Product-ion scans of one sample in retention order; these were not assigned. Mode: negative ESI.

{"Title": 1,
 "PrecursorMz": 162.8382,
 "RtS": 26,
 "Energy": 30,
 "ions": [[162.838, 100], [61.987, 24]]}

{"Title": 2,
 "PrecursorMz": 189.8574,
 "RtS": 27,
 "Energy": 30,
 "ions": [[189.857, 12], [161.875, 49], [145.941, 1], [143.864, 100], [101.951, 3], [61.987, 18]]}

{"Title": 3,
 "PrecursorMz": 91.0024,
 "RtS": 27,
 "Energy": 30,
 "ions": [[74.802, 84], [70.287, 80], [65.906, 83], [64.069, 77], [62.483, 100]]}

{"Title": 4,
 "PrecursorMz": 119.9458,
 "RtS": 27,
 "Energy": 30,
 "ions": [[95.323, 2], [94.763, 3], [93.484, 2], [91.362, 3], [91.250, 2], [88.809, 2], [61.987, 100]]}

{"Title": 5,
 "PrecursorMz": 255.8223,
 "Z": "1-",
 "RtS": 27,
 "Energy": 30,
 "ions": [[255.823, 3], [219.845, 100], [217.850, 2]]}

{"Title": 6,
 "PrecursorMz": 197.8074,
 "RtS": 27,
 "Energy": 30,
 "ions": [[197.807, 100], [162.838, 91], [162.797, 1], [160.841, 35], [153.899, 4], [141.911, 2], [123.901, 1], [61.987, 3]]}

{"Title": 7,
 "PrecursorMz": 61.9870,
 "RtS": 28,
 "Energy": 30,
 "ions": [[61.987, 100]]}

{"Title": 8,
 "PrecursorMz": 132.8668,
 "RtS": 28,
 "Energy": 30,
 "ions": [[132.867, 100], [123.955, 2], [115.002, 8], [71.012, 2]]}

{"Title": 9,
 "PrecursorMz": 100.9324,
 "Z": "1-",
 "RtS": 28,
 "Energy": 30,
 "ions": [[100.932, 100], [73.028, 2], [60.994, 1], [59.012, 1]]}

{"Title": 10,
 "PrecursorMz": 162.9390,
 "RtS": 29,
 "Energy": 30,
 "ions": [[61.987, 100]]}

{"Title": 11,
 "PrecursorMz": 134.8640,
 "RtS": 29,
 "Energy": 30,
 "ions": [[134.864, 100], [68.540, 1], [67.293, 1], [62.061, 1], [58.269, 1]]}

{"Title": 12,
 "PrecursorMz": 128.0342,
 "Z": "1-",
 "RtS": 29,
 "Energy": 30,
 "ions": [[128.034, 100], [56.074, 2], [51.906, 2]]}

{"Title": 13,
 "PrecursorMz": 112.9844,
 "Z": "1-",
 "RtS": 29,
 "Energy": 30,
 "ions": [[93.232, 69], [88.435, 73], [72.743, 78], [71.803, 68], [68.994, 100]]}

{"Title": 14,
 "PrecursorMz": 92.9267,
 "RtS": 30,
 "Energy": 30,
 "ions": [[92.927, 100], [79.772, 14], [62.087, 12], [54.912, 12]]}

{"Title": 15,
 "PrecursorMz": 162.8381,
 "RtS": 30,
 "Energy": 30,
 "ions": [[162.838, 100], [61.987, 34]]}

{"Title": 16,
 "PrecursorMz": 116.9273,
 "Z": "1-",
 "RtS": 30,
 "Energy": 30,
 "ions": [[116.927, 100], [108.024, 1], [99.925, 18], [89.120, 1], [73.028, 2]]}

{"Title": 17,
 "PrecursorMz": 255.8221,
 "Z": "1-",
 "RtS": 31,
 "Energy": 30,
 "ions": [[255.822, 4], [219.845, 100], [217.849, 2], [54.960, 1]]}

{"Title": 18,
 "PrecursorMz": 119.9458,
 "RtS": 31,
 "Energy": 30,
 "ions": [[93.161, 3], [61.987, 100]]}

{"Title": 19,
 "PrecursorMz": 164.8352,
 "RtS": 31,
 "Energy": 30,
 "ions": [[164.835, 100], [121.028, 10], [111.847, 1], [105.018, 1], [61.987, 7]]}

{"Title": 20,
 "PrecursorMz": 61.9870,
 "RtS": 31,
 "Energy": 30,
 "ions": [[61.987, 100]]}

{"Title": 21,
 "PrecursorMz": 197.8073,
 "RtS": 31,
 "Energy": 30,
 "ions": [[197.807, 100], [162.838, 81], [160.841, 31], [153.899, 3], [141.911, 2], [123.901, 1], [61.987, 3]]}

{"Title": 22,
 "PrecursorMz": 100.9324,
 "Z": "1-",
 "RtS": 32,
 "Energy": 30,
 "ions": [[100.932, 100], [73.028, 2], [72.941, 1], [59.013, 2]]}

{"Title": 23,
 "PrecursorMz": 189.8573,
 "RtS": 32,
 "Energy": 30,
 "ions": [[189.857, 13], [161.875, 49], [143.864, 100], [101.951, 4], [61.987, 20]]}

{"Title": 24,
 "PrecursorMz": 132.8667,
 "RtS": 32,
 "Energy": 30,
 "ions": [[132.867, 100], [122.154, 2], [115.002, 7], [71.013, 4]]}

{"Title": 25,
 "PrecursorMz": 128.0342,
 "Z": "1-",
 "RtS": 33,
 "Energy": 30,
 "ions": [[128.034, 100], [115.426, 2], [90.213, 2], [59.054, 2], [52.258, 2]]}

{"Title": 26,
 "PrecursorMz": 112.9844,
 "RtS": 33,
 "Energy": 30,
 "ions": [[87.505, 100], [68.994, 96], [51.677, 81]]}

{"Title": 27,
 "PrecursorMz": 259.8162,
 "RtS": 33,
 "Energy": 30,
 "ions": [[259.817, 5], [238.214, 1], [223.839, 62], [221.842, 100], [219.818, 3], [151.144, 1], [143.852, 1], [72.930, 1], [50.915, 1]]}

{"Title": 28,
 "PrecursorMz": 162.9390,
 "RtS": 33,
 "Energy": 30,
 "ions": [[116.920, 3], [61.987, 100]]}

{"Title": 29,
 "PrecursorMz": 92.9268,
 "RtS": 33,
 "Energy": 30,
 "ions": [[92.927, 100], [71.903, 11], [67.048, 11], [60.466, 11]]}

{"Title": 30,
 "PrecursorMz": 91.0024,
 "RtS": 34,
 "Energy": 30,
 "ions": [[91.029, 100]]}

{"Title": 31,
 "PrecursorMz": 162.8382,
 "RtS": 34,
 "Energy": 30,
 "ions": [[162.838, 100], [116.920, 1], [61.987, 36]]}

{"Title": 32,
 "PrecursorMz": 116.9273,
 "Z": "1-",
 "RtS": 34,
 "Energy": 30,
 "ions": [[116.927, 100], [99.925, 21], [73.028, 2]]}

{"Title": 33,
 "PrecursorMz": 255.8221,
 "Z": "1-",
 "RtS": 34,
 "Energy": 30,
 "ions": [[255.822, 5], [219.845, 100], [217.849, 2], [54.960, 1]]}

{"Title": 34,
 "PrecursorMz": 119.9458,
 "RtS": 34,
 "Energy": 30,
 "ions": [[76.048, 3], [61.987, 100], [56.954, 3]]}

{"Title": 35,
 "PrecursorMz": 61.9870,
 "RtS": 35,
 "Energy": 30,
 "ions": [[61.987, 100]]}

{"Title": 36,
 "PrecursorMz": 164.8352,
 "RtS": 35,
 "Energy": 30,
 "ions": [[164.835, 100], [121.028, 12], [105.018, 2], [75.008, 2], [61.987, 10]]}

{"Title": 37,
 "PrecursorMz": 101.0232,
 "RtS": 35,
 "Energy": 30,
 "ions": [[73.028, 100], [59.012, 54], [56.033, 23]]}

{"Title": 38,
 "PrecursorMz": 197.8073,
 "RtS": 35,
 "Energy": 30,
 "ions": [[197.807, 100], [162.838, 91], [160.841, 34], [153.899, 4], [141.911, 3], [123.901, 1], [103.919, 1], [61.987, 4]]}

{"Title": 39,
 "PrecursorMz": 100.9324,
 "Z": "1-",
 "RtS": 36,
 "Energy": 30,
 "ions": [[100.932, 100], [73.028, 2]]}

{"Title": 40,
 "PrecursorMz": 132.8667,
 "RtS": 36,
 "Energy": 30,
 "ions": [[132.867, 100], [115.003, 8], [71.012, 3], [70.977, 2]]}

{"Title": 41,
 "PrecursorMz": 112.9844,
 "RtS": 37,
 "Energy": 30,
 "ions": [[93.474, 95], [67.536, 100], [65.237, 89], [60.672, 86], [53.706, 92]]}

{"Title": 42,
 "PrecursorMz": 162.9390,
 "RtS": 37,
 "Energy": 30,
 "ions": [[61.987, 100]]}

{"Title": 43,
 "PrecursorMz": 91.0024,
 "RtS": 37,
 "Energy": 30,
 "ions": [[85.035, 87], [79.099, 90], [78.017, 76], [68.076, 96], [65.900, 79], [54.977, 100], [52.029, 76], [52.020, 89]]}

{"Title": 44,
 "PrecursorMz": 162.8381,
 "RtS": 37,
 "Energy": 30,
 "ions": [[162.838, 100], [61.987, 36]]}

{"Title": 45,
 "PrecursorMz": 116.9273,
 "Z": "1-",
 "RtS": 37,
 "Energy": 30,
 "ions": [[116.927, 100], [108.039, 1], [99.925, 19], [73.028, 1]]}

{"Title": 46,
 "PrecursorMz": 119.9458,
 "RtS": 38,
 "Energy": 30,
 "ions": [[119.946, 2], [115.920, 2], [61.987, 100]]}

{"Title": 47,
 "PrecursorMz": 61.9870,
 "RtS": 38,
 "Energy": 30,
 "ions": [[61.987, 100]]}

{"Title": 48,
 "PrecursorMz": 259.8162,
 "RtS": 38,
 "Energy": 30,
 "ions": [[259.816, 3], [223.839, 61], [221.867, 3], [221.842, 100], [64.956, 1], [61.970, 1]]}

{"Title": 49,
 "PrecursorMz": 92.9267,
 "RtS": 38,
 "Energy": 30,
 "ions": [[92.927, 100], [84.432, 14], [73.965, 14], [62.293, 12]]}

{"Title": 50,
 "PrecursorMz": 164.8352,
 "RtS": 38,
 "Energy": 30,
 "ions": [[164.835, 100], [121.029, 8], [117.928, 1], [105.985, 1], [61.987, 11]]}

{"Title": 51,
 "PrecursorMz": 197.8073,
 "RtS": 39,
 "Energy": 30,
 "ions": [[197.807, 100], [162.838, 87], [160.841, 35], [153.899, 3], [141.911, 3], [61.987, 3]]}

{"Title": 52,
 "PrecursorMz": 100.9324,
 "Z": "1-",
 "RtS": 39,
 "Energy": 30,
 "ions": [[100.932, 100], [73.028, 2], [59.012, 2], [57.999, 1]]}

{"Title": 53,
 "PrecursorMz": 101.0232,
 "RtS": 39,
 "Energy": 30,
 "ions": [[86.891, 65], [73.028, 100], [59.012, 100]]}

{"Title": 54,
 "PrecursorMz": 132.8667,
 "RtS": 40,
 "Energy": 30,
 "ions": [[132.867, 100], [115.002, 3], [71.013, 3], [70.239, 1], [59.712, 1], [52.204, 2]]}

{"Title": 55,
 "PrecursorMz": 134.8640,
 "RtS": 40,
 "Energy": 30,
 "ions": [[134.864, 100], [83.249, 1]]}

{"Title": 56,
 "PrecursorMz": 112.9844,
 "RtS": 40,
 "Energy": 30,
 "ions": [[102.880, 100], [62.823, 93]]}

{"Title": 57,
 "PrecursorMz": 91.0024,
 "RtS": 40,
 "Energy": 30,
 "ions": [[82.503, 100], [74.880, 86], [74.274, 100], [73.800, 89], [53.833, 84], [51.750, 92]]}

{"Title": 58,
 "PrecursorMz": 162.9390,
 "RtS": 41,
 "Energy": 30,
 "ions": [[118.923, 2], [61.987, 100]]}

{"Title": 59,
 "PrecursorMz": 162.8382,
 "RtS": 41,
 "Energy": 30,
 "ions": [[162.838, 100], [116.919, 1], [61.987, 40]]}

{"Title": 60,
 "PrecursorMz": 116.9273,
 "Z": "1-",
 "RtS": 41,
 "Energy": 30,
 "ions": [[116.927, 100], [99.925, 16], [73.028, 3]]}

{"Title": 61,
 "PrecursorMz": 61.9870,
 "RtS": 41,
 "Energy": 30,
 "ions": [[61.987, 100]]}

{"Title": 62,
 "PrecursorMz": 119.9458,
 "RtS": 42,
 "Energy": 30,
 "ions": [[109.886, 3], [101.467, 3], [100.418, 3], [73.639, 3], [62.736, 3], [61.987, 100], [57.099, 3]]}

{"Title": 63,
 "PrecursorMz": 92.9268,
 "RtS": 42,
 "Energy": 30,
 "ions": [[92.927, 100], [79.910, 14], [76.264, 13]]}

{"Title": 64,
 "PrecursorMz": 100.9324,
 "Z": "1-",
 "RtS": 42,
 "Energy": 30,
 "ions": [[100.932, 100], [73.028, 1], [54.972, 1]]}

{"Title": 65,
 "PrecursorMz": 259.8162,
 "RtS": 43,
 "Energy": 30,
 "ions": [[259.816, 6], [223.839, 62], [221.867, 3], [221.842, 100]]}

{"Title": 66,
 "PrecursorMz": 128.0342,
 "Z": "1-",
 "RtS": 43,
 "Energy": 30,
 "ions": [[128.034, 100], [97.809, 2], [94.616, 2], [82.028, 2], [72.962, 1], [68.193, 1]]}

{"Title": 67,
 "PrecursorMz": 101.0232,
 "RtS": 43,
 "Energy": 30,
 "ions": [[101.023, 79], [75.960, 53], [73.028, 100]]}

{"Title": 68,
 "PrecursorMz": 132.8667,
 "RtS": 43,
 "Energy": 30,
 "ions": [[132.867, 100], [115.003, 7], [71.013, 5]]}

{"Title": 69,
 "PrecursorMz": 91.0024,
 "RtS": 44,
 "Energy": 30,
 "ions": [[79.402, 94], [59.522, 100], [55.401, 89]]}

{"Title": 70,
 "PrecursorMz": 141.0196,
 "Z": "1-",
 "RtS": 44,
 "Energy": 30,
 "ions": [[141.019, 67], [114.009, 100], [74.097, 1], [66.987, 1], [65.013, 16]]}

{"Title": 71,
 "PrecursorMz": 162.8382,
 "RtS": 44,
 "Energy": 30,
 "ions": [[162.838, 100], [61.987, 42]]}

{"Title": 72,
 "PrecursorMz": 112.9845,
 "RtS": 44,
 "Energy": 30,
 "ions": [[109.551, 97], [93.990, 88], [85.870, 94], [68.320, 100]]}

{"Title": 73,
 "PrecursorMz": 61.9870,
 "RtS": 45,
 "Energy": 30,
 "ions": [[61.987, 100]]}

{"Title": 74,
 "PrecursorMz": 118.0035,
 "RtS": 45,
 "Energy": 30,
 "ions": [[118.004, 100], [100.925, 7], [65.997, 12]]}

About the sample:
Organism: Arabidopsis thaliana
Mass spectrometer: Thermo Q Exactive HF hybrid Orbitrap
Preparation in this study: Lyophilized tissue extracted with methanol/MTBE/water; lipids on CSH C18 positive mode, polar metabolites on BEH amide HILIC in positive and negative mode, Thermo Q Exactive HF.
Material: plant tissue
Method: HILIC amide, negative mode
Data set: Arabidopsis Nit1 knockout metabolomics
